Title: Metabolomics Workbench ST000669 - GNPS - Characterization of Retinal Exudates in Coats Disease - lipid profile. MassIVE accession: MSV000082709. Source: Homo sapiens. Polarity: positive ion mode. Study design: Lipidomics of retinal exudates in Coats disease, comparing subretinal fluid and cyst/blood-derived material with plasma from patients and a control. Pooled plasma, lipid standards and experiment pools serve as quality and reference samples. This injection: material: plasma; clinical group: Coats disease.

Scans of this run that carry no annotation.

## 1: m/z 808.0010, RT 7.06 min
184.0732 77
185.0763 8
786.5972 85
787.6026 100
788.6048 29

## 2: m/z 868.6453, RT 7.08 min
184.0739 14
810.5990 100
868.6504 19

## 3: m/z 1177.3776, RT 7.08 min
184.0726 28
758.5696 23
760.5818 56
782.5551 35
783.5783 24
786.5961 100
787.6026 27
808.5815 37
810.5994 72
1177.3727 81

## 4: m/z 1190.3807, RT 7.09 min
184.0733 18
760.5854 52
761.5892 10
784.5928 11
786.6013 57
787.6042 16
808.5844 22
810.6029 100
811.6102 16
1190.3793 47

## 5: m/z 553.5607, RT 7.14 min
264.2686 43
265.2719 46
282.2788 6
283.2825 6
517.5167 12
535.5272 100

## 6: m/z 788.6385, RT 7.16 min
125.0003 4
184.0730 100
185.0764 45
186.0779 19
786.0829 7

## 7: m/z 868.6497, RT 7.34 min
184.0733 13
810.5966 100
868.6464 25

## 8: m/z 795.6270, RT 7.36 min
184.0734 100
185.0764 12
654.5529 6
786.6002 76
787.6032 70

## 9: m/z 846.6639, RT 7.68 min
184.0733 20
788.6157 100

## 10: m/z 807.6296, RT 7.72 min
184.0724 4
504.3426 1
624.5671 11
748.5591 18
785.6462 1
786.5856 1
788.6082 1
805.0312 1
807.6249 100

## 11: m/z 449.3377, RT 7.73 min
59.0626 87
419.3082 27
449.3400 100

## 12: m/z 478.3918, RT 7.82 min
88.1131 100
